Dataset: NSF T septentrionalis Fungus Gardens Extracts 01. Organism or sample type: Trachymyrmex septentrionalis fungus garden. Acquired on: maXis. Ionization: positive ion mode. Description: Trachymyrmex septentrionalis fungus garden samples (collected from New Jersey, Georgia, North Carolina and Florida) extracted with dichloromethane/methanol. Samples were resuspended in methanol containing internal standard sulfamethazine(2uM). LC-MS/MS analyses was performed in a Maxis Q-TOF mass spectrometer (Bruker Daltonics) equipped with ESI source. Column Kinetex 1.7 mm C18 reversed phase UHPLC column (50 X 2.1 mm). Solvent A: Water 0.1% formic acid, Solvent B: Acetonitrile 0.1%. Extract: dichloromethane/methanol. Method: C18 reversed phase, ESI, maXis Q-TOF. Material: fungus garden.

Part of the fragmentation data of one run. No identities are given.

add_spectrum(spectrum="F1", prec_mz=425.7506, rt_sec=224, peaks=[(287.1558,100),(182.1208,93),(393.1741,88),(391.1433,87),(403.7172,76),(403.1794,74),(406.3013,71),(205.1487,68),(181.1027,66),(337.0763,66),(317.9995,65),(288.0045,65),(196.0868,64),(318.0752,64),(359.0386,64),(209.0632,63),(283.1211,63),(424.2370,63),(195.0770,63),(307.0198,63),(384.7406,62),(189.0125,60),(269.1128,60),(336.1839,60),(287.0568,59),(277.1754,59),(302.1588,59),(213.0935,57),(247.0501,56),(284.2296,56),(365.0724,56),(368.3728,56),(424.2001,56),(209.1562,55),(349.1702,55)])

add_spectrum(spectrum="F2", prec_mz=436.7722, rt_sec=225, peaks=[(192.0996,100),(288.0580,61),(239.1432,24),(275.1235,22),(354.1813,22),(295.0652,21),(300.0937,21),(287.0515,20),(222.1027,20),(421.0279,20),(435.1916,20),(331.1719,20),(389.1382,19),(273.0770,18),(200.1537,17),(220.1224,17),(269.0927,17),(381.1979,17),(391.1941,16),(354.6758,16),(378.1886,16),(181.0896,16),(283.1345,15),(328.1856,15),(419.2419,15),(196.1378,15),(324.1548,15),(287.2229,15),(289.0552,15),(287.1219,15),(215.1474,14),(269.1911,14),(280.0396,14),(421.1402,14),(349.0090,14),(377.0150,14)])

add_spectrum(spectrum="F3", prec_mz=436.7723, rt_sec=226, peaks=[(418.2384,100),(435.2269,98),(291.1338,81),(307.0677,79),(435.2593,72),(309.1857,72),(204.0845,71),(337.0457,71),(266.1010,67),(237.0154,65),(292.1324,64),(435.1543,61),(296.0892,60),(217.0666,59),(254.1623,57),(250.1436,55),(399.0904,53),(248.0580,53),(291.1806,53),(313.1926,53),(262.1100,52),(268.1260,52),(287.0599,52),(416.1961,51),(434.2712,51),(171.1095,51),(304.1473,51),(327.1607,51),(193.0774,50),(395.1065,49),(316.0996,48),(229.0990,47),(346.0947,47),(307.1833,46),(325.1136,46),(331.1134,46)])

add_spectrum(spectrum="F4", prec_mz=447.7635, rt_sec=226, peaks=[(425.2133,100),(317.0722,92),(262.1223,73),(417.0204,59),(246.1029,55),(347.1602,55),(431.2804,54),(324.1422,54),(277.0882,53),(218.1027,52),(207.1215,50),(413.1596,49),(195.1218,48),(259.1731,47),(343.1007,47),(287.1619,47),(273.0602,46),(329.1159,46),(411.3563,46),(296.1872,45),(321.0259,45),(355.0331,45),(338.1227,44),(174.0676,43),(278.1559,43),(346.0488,42),(362.0314,42),(391.2774,42),(399.0955,42)])

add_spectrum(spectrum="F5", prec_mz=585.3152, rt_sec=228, peaks=[(187.1498,100),(201.1618,85),(207.1703,48),(201.1255,48),(407.3272,43),(196.0559,42),(215.1377,40),(470.3289,35),(279.1576,34),(205.1547,34),(295.1917,34),(353.2054,33),(199.1474,32),(202.1635,32),(216.1817,29),(259.1290,29),(241.1507,29),(175.1485,27),(247.1311,27),(219.1727,27),(371.1442,25),(538.2785,25),(271.2161,24),(429.2833,23),(301.2219,23),(464.2032,23),(553.0895,23),(242.1981,23),(337.0965,22),(390.3216,22),(325.2433,22),(336.1422,21),(347.2734,21),(538.7848,21),(265.1539,21),(388.3087,21)])

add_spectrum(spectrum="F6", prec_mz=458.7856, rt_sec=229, peaks=[(457.2417,100),(177.1071,92),(335.1025,65),(311.1206,61),(456.2571,61),(319.0988,60),(175.0932,58),(315.1021,51),(217.1102,50),(294.1536,47),(264.0941,46),(304.1363,44),(265.0650,43),(186.0508,41),(239.0172,41),(351.0895,41),(333.1392,40),(265.1226,39),(310.0586,39),(251.1813,39),(254.1232,39),(323.1084,39),(185.1330,38),(282.0465,38),(377.2389,38),(429.1334,38),(225.1634,38),(260.1222,38),(282.0973,37),(347.0019,37),(424.2554,37),(297.1192,37),(203.1381,36),(266.0528,36),(318.1634,36),(309.2069,36)])

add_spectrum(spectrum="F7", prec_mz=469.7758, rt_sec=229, peaks=[(467.2959,100),(207.1011,85),(467.2182,81),(259.1685,66),(301.0916,65),(327.1889,63),(375.1899,53),(300.0872,49),(177.1126,49),(351.2369,49),(220.0590,47),(222.1092,45),(393.1006,44),(409.0945,43),(419.2290,42),(311.1259,42),(360.0257,42),(349.0882,40),(432.7229,40),(379.2353,40),(390.6927,39),(289.1116,38),(390.9802,38),(383.2104,38)])

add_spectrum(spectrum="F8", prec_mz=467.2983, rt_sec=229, peaks=[(263.1089,100),(219.1375,93),(311.1436,86),(317.0806,84),(382.1365,82),(223.1420,75),(275.0818,74),(267.1863,72),(452.3000,67),(291.1680,65),(354.2132,65),(178.1168,65),(231.1696,65),(206.0488,64),(409.1738,62),(259.0696,62),(213.1303,61),(273.0741,61),(219.1039,60),(190.0881,59),(227.1134,59),(247.0600,58),(327.1982,58),(301.1074,57),(331.1738,56),(447.2242,56),(426.1094,56),(232.1022,55),(275.0082,54),(441.1573,53),(234.1133,52),(337.1793,52),(419.1055,52)])

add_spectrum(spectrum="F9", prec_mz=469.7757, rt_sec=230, peaks=[(390.1925,100),(197.0935,83),(205.8895,80),(241.0828,77),(231.1732,75),(432.1519,75),(212.1293,74),(222.1084,70),(437.2382,70),(302.0258,70),(421.2983,68),(243.1799,66),(237.0819,65),(285.2024,65),(450.3366,65),(293.1891,63),(224.1382,62),(440.1397,62),(425.7300,62),(453.1799,62),(293.1410,61),(346.0405,60),(372.1128,59),(416.2133,59),(467.2896,59),(343.0762,58),(419.2124,57),(229.0795,57),(311.1539,57)])

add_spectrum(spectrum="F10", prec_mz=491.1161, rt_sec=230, peaks=[(287.0529,100),(279.1655,14),(237.1718,13),(220.0582,13),(382.1956,13),(244.1366,12),(288.0641,12),(269.1515,11),(242.1300,11),(305.1813,11),(291.1766,11),(453.1821,11),(249.1447,10),(293.1758,10),(227.1440,10),(338.0750,10),(298.1658,10),(432.0706,10),(403.1936,10),(205.1234,10),(240.0768,9),(395.2010,9),(371.0307,9),(205.0901,9),(247.0939,9),(323.1482,9),(246.1549,9),(180.0918,8),(239.0886,8),(265.1943,8),(319.1818,8),(427.1769,8),(187.1468,8),(211.1025,8),(241.1180,8),(255.1792,8)])

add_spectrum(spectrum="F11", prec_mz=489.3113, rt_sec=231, peaks=[(287.0535,100),(469.2480,61),(352.0835,58),(281.1581,55),(321.1158,47),(364.0749,47),(479.2272,47),(413.0460,43),(252.1095,41),(254.1335,41),(486.3165,41),(289.0314,40),(487.2838,40),(441.2846,39),(339.2289,38),(224.1583,38),(303.1377,38),(187.1461,37),(407.2131,37),(217.1194,36),(237.1567,36),(283.1456,35),(285.1755,35),(175.1192,35),(249.0644,35),(251.1769,35),(195.1289,34),(433.3071,34),(300.0853,34),(323.0996,34),(399.0356,34)])

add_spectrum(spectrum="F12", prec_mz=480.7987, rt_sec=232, peaks=[(478.2712,100),(479.2567,58),(307.1480,54),(291.1498,48),(192.0969,47),(231.1364,46),(251.1375,43),(346.1818,41),(267.0806,39),(311.2008,38),(377.0316,38),(407.2200,37),(257.1927,36),(300.1481,34),(293.0226,34),(402.0937,34),(450.1772,34),(462.2345,34),(265.1791,33),(177.1135,33),(461.2773,33),(245.0666,32),(293.1321,32),(383.1539,32),(374.0408,32),(479.2059,32),(381.6935,31),(283.1560,31),(308.1132,31),(317.9996,30),(461.2105,30),(464.1554,30),(419.1116,30),(312.2329,30),(174.0988,28)])

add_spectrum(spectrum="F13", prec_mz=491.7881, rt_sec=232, peaks=[(489.3214,100),(436.2335,98),(249.1589,92),(411.2472,84),(436.2863,82),(184.0381,79),(227.0553,77),(233.0891,76),(471.2451,74),(489.2842,72),(263.2053,70),(446.0966,67),(303.0463,66),(328.2017,65),(253.1192,65),(251.1058,64),(262.1348,64),(305.1757,64),(203.1485,63),(432.2855,61),(490.2437,61),(198.1294,60),(380.2340,60),(426.1298,60),(189.1272,59),(192.1111,59),(333.0765,59),(327.2327,58),(336.2349,58),(221.0849,57),(311.1908,57),(367.2005,57)])

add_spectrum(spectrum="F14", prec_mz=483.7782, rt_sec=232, peaks=[(270.1694,100),(481.2596,89),(482.2267,83),(463.2186,72),(356.2474,71),(249.1503,67),(222.1071,58),(306.1370,58),(366.1605,58),(467.3089,57),(269.1984,56),(311.1753,53),(263.0805,52),(322.0560,52),(300.1292,51),(326.1584,50),(273.0387,49),(196.0576,48),(201.1633,48),(421.2189,47),(189.2111,47),(277.0259,46),(390.0955,46),(227.0404,45),(413.1689,45),(335.1549,45),(481.3237,45),(343.1522,44),(437.2189,44),(222.1275,43),(229.0772,43),(221.0703,42),(227.1322,42),(323.1975,42),(192.1629,41),(217.1607,41)])

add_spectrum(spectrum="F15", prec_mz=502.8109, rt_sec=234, peaks=[(228.0948,100),(191.1412,35),(317.1396,28),(459.2991,27),(501.3022,27),(215.1468,24),(177.1144,22),(265.0264,21),(214.1200,20),(365.2086,20),(204.1361,20),(221.1280,19),(305.0715,19),(469.3050,19),(299.1017,17),(213.1370,16),(439.3269,16),(274.0492,16),(375.1292,15),(459.2056,15),(231.0657,15),(203.1842,15),(313.1865,15),(341.0019,15),(257.0456,15),(281.1032,14),(225.0901,14),(501.2089,14),(500.3457,14),(199.1448,14),(221.1587,14),(287.1495,14),(435.2748,14),(187.1908,14),(217.1144,14),(283.1964,14)])

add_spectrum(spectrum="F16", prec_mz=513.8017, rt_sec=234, peaks=[(512.2734,100),(302.1974,69),(317.2020,49),(261.1304,46),(507.2715,46),(213.1235,45),(419.2144,45),(175.1503,44),(323.2092,44),(181.1008,44),(399.0859,41),(174.0736,40),(262.0442,40),(215.0219,39),(401.1732,38),(511.3242,38),(495.2313,38),(263.1120,36),(443.1097,36),(309.1176,35),(191.0442,34),(441.1771,34),(205.1208,34),(446.2291,33),(227.0840,32),(463.5494,32),(367.2687,32)])

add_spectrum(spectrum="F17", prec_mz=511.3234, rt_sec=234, peaks=[(177.1093,100),(491.2515,97),(375.2158,95),(404.0516,85),(269.1441,83),(492.2948,74),(195.1380,71),(218.0938,68),(435.2129,68),(209.0675,66),(477.1787,66),(175.0884,64),(462.2912,64),(508.3376,63),(428.6812,62),(385.1927,61),(447.7304,58),(291.0692,56),(395.9757,55),(303.1938,54),(289.0735,53),(455.3286,53)])

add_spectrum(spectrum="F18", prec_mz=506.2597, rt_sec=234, peaks=[(283.1714,100),(443.2043,91),(235.1224,86),(346.1783,85),(263.1432,84),(228.0970,83),(273.1426,82),(327.2120,77),(221.1559,76),(175.1319,75),(317.0694,71),(185.1298,69),(355.2394,69),(417.2761,69),(303.0509,68),(255.1792,67),(489.2406,67),(479.2477,66),(240.1300,66),(244.0907,66),(179.1418,64),(359.1602,64),(178.0960,63),(184.0729,62),(211.1472,62),(421.2149,62),(287.1408,61),(376.1972,61),(286.1488,61),(329.2090,61),(210.0841,60),(215.1393,60),(216.1380,60),(419.2151,59),(297.2265,58)])

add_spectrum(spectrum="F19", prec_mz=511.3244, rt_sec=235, peaks=[(509.2637,100),(448.1152,95),(198.1349,93),(424.4755,91),(493.2646,76),(364.0607,75),(267.1642,75),(264.8088,74),(393.1230,66),(291.2069,66),(327.0499,66),(418.7010,64),(299.1260,64),(298.0165,62),(329.1934,62),(491.7662,62),(266.1087,61),(247.1733,59),(389.0895,59),(303.1077,58),(343.1135,57),(442.4927,56),(361.1230,54),(409.0432,54),(166.0887,53),(191.0668,53),(183.1119,52),(337.2323,52),(289.2097,52),(494.3211,51),(304.0153,51),(328.1145,51)])

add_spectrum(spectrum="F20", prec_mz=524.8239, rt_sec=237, peaks=[(522.3090,100),(269.1758,88),(522.2393,56),(314.2002,47),(312.1919,42),(523.2510,41),(210.1360,40),(189.1538,38),(508.3174,37),(491.2645,35),(250.0695,34),(254.1051,34),(293.2067,34),(375.2020,34),(327.0669,34),(313.0676,34),(251.0677,33),(335.0039,32),(228.0999,32),(481.2556,32),(456.2930,31),(207.1247,30),(213.1308,30),(255.1892,30),(272.1177,29),(470.3074,29),(390.1999,28),(407.2558,28),(463.2544,28),(507.2739,28),(307.2629,27)])

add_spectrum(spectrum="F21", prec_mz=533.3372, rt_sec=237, peaks=[(312.1989,100),(213.0875,42),(513.7754,35),(313.1953,32),(479.2386,30),(227.0945,30),(221.1357,30),(296.0841,30),(314.0626,28),(531.3239,28),(465.2585,27),(372.1403,26),(525.2939,25),(305.1593,25),(419.2222,24),(262.1307,24),(263.1083,24),(293.1663,24),(439.2705,24),(307.1356,24),(363.0789,23),(481.2951,23),(177.1145,22),(197.1254,22),(298.1422,22),(461.2462,22),(332.0879,22),(327.0659,21),(452.2756,21),(483.1935,21),(503.7520,21),(324.1963,20),(453.6832,20)])

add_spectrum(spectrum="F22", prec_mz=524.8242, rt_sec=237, peaks=[(312.1971,100),(523.2703,84),(523.2363,81),(506.3056,77),(177.1118,62),(470.2880,55),(207.1303,52),(522.2340,51),(225.0905,50),(345.1815,50),(523.3127,50),(472.1133,49),(458.2097,48),(295.1903,47),(383.1733,47),(192.0783,43),(522.3356,43),(281.1620,43),(309.1763,42),(192.1098,40),(321.1436,40),(345.1340,40),(269.1612,40),(209.0872,39),(362.2714,38),(203.1760,37),(375.2270,37),(252.1384,37),(216.1782,36),(240.0122,36),(193.1014,36),(403.6559,36),(204.0390,35),(215.0969,35),(215.1395,35),(389.0853,35)])

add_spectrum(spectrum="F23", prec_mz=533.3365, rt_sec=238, peaks=[(312.1903,100),(265.1517,81),(481.2840,62),(274.0690,54),(213.0858,51),(177.1100,49),(531.2363,49),(375.2032,45),(355.1567,44),(463.2861,44),(515.3474,43),(313.2083,41),(449.1751,41),(319.1444,40),(531.2897,40),(479.2642,40),(451.2841,39),(239.1462,39),(267.1063,38),(309.1725,37),(323.0959,37),(495.2392,37),(245.0674,37),(185.1270,37),(422.0588,37),(243.1514,36),(216.0698,36),(301.1733,36),(199.1391,35),(453.3314,35),(335.1399,35),(405.2807,35),(371.1067,34),(499.2961,34),(182.0929,34),(282.1917,34)])

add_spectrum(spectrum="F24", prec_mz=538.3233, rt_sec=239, peaks=[(409.1085,100),(327.1216,99),(535.2777,99),(312.1890,84),(520.0854,84),(481.3020,83),(297.1240,73),(273.1867,72),(400.1513,71),(277.1109,70),(504.2935,68),(343.1755,66),(449.2910,66),(519.3018,63),(536.2743,63),(520.2900,61),(323.1960,61),(272.0734,60),(361.2209,60),(179.0660,57),(415.1224,57),(486.1403,57),(246.1563,57),(483.2534,56),(536.2355,56),(536.3393,56),(350.7034,55),(518.2612,55),(271.1168,55),(422.2759,55),(447.1110,55),(479.2289,55),(175.1116,54),(354.0613,54),(195.1007,53),(361.6719,53)])

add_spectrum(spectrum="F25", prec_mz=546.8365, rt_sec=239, peaks=[(545.2698,100),(177.1165,85),(545.3174,80),(411.2303,58),(477.2560,55),(188.0987,54),(478.1193,54),(495.1768,54),(317.0959,54),(514.3111,53),(331.1737,53),(488.1645,51),(545.1893,50),(222.1419,50),(347.1604,50),(396.1371,50),(338.1170,49),(208.0913,49),(243.1341,49),(291.1493,48),(424.1367,48),(437.2388,47),(312.1855,46),(362.1063,46),(223.1509,45),(370.2214,45),(391.2008,45),(447.2313,45),(241.1343,43),(183.0556,42),(185.1253,42),(340.0954,42),(297.1632,41),(190.0540,40),(345.0280,40)])

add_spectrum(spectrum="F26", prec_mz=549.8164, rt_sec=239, peaks=[(177.1087,100),(547.2973,89),(535.2959,77),(512.3334,77),(335.2169,71),(239.1829,70),(469.3098,68),(277.1045,67),(319.7329,67),(221.1396,66),(475.2242,66),(349.1829,61),(344.1218,59),(418.1286,59),(398.2730,59),(247.1371,58),(369.1128,57),(547.3532,57),(533.3215,56),(548.2879,54),(387.1882,53),(324.2150,53),(476.0172,52),(213.1247,51),(309.1967,51),(372.1462,51),(485.2796,51),(528.8154,51)])

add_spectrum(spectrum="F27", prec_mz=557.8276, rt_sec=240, peaks=[(555.2396,100),(556.2358,88),(196.1018,78),(243.1242,67),(239.1390,63),(543.1703,61),(251.1434,55),(556.2876,55),(188.1002,52),(256.0961,52),(295.0738,52),(523.2680,52),(211.0715,51),(251.1155,51),(399.0311,51),(449.7101,51),(366.1129,50),(475.1627,50),(370.1490,50),(408.1415,50),(295.1015,49),(216.1262,48),(311.1602,48),(432.1775,47),(435.2244,47),(257.2020,46),(301.0221,45)])

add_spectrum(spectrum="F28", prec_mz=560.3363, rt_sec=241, peaks=[(557.3120,100),(541.3057,45),(557.2607,40),(221.1369,34),(409.1925,33),(281.1542,28),(455.1083,28),(222.1098,28),(434.0318,28),(319.0675,27),(187.1110,27),(428.5022,26),(213.0594,26),(326.2471,25),(267.1660,24),(558.2945,24),(351.2484,24),(417.0123,24),(171.1253,23),(343.1531,23),(252.0681,22),(253.1327,22),(255.1293,22),(308.1414,22),(432.2655,22),(558.2247,22),(312.1949,22),(320.0793,22),(369.1327,21),(366.1497,21),(356.1316,21),(257.1145,20),(400.0984,20),(270.1345,20),(337.1305,19),(394.2064,19)])

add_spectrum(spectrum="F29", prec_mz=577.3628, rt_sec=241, peaks=[(177.1088,100),(285.0725,93),(333.1989,77),(199.1255,54),(402.1711,51),(575.3211,47),(321.2319,42),(435.0798,41),(323.1946,39),(507.2701,39),(560.2497,38),(187.0565,38),(331.1983,36),(557.2839,35),(190.0830,34),(337.6512,34),(441.6995,34),(183.0303,33),(267.0952,33),(359.2477,33),(277.1787,32),(221.1354,31),(291.1931,31),(559.3166,31),(575.2593,31),(446.1957,30),(481.2585,30),(180.1312,30),(205.1534,30)])

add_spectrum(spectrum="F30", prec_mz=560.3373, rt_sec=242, peaks=[(557.3011,100),(265.1038,65),(288.0478,50),(256.0961,30),(558.2852,30),(325.1189,30),(192.0993,28),(319.1795,27),(314.0796,26),(343.2329,26),(315.1453,26),(317.0354,25),(284.0791,24),(542.3107,24),(267.1704,23),(354.0658,23),(219.0151,23),(326.1595,23),(371.1481,23),(400.1344,22),(275.1034,22),(193.1189,22),(476.1723,22),(277.1871,21),(317.2215,21),(278.0719,21),(282.0723,21),(301.1138,20),(233.1107,20),(362.1703,20),(173.0814,20),(413.2281,20),(415.1128,20),(437.2205,20),(375.6932,19),(469.2803,19)])

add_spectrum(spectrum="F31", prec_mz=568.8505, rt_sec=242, peaks=[(184.0747,100),(452.2382,78),(567.2671,71),(534.3090,70),(552.3286,63),(566.2831,55),(566.3274,53),(567.3281,53),(311.0991,48),(418.2271,47),(177.1070,47),(327.1436,43),(567.3153,41),(341.1314,39),(239.1337,37),(281.0677,35),(468.2096,35),(326.1458,34),(189.0540,34),(235.1408,33),(285.1030,32),(297.0587,32),(408.0682,32),(491.3425,31),(499.0175,31),(255.0414,31),(238.0650,30),(421.2366,30),(520.7614,30),(481.1217,30),(394.1735,29),(270.0581,29),(488.6904,29),(484.2213,29),(559.2587,28),(372.2808,28)])

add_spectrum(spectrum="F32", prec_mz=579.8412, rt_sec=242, peaks=[(337.0978,100),(326.2079,83),(285.0743,75),(336.1711,72),(278.1392,55),(471.3012,55),(255.1128,53),(297.0414,51),(309.1618,50),(259.1207,49),(564.3042,49),(463.2552,48),(487.2881,47),(286.0786,46),(255.2964,45),(362.1288,44),(221.1485,44),(337.1649,44),(578.3349,43),(309.1902,43),(333.1627,43),(335.1147,43),(333.1266,42),(193.0816,41)])

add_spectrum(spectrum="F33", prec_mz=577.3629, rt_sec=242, peaks=[(337.1008,100),(265.1008,73),(337.1572,46),(335.1439,45),(557.2963,42),(285.0908,41),(331.1695,37),(287.1518,36),(333.2021,35),(332.2322,32),(439.6739,32),(393.2091,32),(210.1190,31),(335.1812,31),(249.0338,30),(209.9994,30),(188.1050,29),(575.2108,29),(333.1252,28),(232.1317,28),(336.1463,28),(389.0538,28),(444.6542,28),(289.0385,28),(437.0938,28),(275.1388,27),(525.3613,27),(419.0535,27),(338.1013,26),(463.1215,26),(333.0837,26),(521.3353,26),(375.1405,25),(544.2638,25)])

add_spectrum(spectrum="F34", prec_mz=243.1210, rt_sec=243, peaks=[(179.1037,100),(175.0740,52),(178.0747,34),(193.0844,30),(183.0732,29),(181.0693,21),(163.0518,20),(195.0755,20),(182.0797,17),(169.1023,17),(206.0676,17),(192.0961,15),(176.0583,15),(180.0813,13),(239.0906,11),(175.1078,11),(209.0817,10),(207.0784,10),(198.1043,9),(179.1344,5)])

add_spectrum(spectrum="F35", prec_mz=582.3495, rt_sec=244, peaks=[(340.1888,100),(265.1042,89),(337.0975,73),(241.0853,69),(339.1701,67),(509.2942,52),(547.2343,50),(189.1637,50),(339.1465,45),(328.0969,43),(341.2076,43),(331.0888,41),(306.0918,40),(361.1365,40),(420.1262,40),(580.3324,39),(271.1710,39),(323.1509,38),(280.0579,37),(301.0968,35),(414.0932,35),(579.3167,35),(177.1102,35),(416.4788,35),(481.6813,35),(421.5168,34),(459.2420,34),(521.1152,34),(579.2678,34),(332.1123,33),(453.2578,33),(520.0414,33),(342.1333,33),(538.6668,33),(215.0204,33),(249.1594,33)])

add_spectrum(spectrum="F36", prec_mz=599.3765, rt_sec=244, peaks=[(288.0569,100),(356.2211,58),(221.1400,57),(207.1378,44),(358.1440,40),(175.1471,39),(265.1026,39),(533.1548,39),(353.1915,37),(265.2065,35),(309.1925,35),(243.1569,33),(555.2980,33),(195.1008,33),(488.1625,33),(311.1490,32),(539.1321,31),(458.1270,31),(229.1204,30),(328.1817,29),(526.7297,29),(208.1036,29),(446.2309,29),(420.1676,29),(354.1395,28),(357.2556,28),(454.2300,28),(479.2450,28),(541.2343,28),(596.7977,28),(508.1605,27),(394.1585,27),(582.2248,27),(247.1348,26),(499.2852,26),(211.0990,26)])

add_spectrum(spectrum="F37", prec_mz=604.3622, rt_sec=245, peaks=[(601.3491,100),(229.1320,82),(423.2278,66),(601.8392,65),(423.1762,62),(177.1138,58),(311.1428,57),(438.3197,51),(193.0448,51),(292.1821,50),(299.0060,50),(375.2791,49),(415.1418,49),(485.2213,48),(510.1696,47),(523.1650,46),(320.1429,45),(362.1355,45),(425.3131,44),(439.2379,44),(469.0850,44),(308.0583,43),(467.3139,43),(587.2134,43),(588.2597,43),(526.1036,42),(538.2820,42),(321.1419,42),(205.0483,41),(363.0543,41),(541.3571,41),(271.1538,41),(291.1992,41),(359.1134,41),(363.1469,41),(585.2670,41)])

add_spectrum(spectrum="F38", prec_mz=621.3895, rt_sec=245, peaks=[(221.1400,100),(611.3159,50),(177.1107,43),(618.1323,42),(575.3152,38),(602.3592,37),(613.3486,37),(437.1334,36),(379.1629,31),(488.0958,31),(619.2684,31),(407.0716,30),(199.1177,29),(569.3111,29),(303.0545,28),(301.2443,28),(619.3504,27),(364.2840,27),(467.3035,27),(621.3945,27),(379.1988,26),(451.0777,26),(559.2466,26),(355.1766,25),(223.1312,25),(365.1246,25),(372.9957,25),(566.1270,25),(247.1248,24),(413.0711,24),(376.0474,24)])

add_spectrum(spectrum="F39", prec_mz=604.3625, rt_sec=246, peaks=[(257.1257,100),(265.1344,87),(601.3250,85),(559.2471,70),(202.1115,69),(451.9765,68),(602.2271,65),(316.0871,64),(417.1132,61),(523.2246,61),(217.1554,60),(321.1712,59),(583.3245,58),(352.1357,56),(574.2375,56),(199.1457,55),(287.0597,55),(375.1918,55),(367.0891,54),(397.6761,54),(271.0724,54),(231.0999,53),(365.9826,53),(452.1449,53),(344.1129,51),(335.2101,50),(602.3078,50),(452.1792,50),(594.2256,50),(321.2169,49),(436.2237,49),(285.1043,48),(469.7109,48),(433.1582,48),(438.0860,47),(571.1794,47)])

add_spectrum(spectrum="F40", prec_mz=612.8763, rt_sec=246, peaks=[(287.0532,100),(611.3524,32),(610.3701,31),(611.1339,28),(561.0908,27),(256.0699,26),(288.0722,26),(605.2012,26),(609.3661,25),(337.1528,25),(212.0618,24),(443.1726,23),(383.1133,23),(504.1823,23),(203.1406,22),(555.2260,22),(168.0996,22),(302.1543,21),(309.2264,21),(347.2645,21),(338.2100,21),(611.2897,20),(523.2641,20),(549.7659,20),(383.6599,20),(177.1085,19),(310.1220,19),(412.0723,19),(428.1750,19),(222.1102,19),(279.1902,19),(508.0476,19),(367.2581,18),(318.0768,18),(361.1569,18),(435.2146,18)])
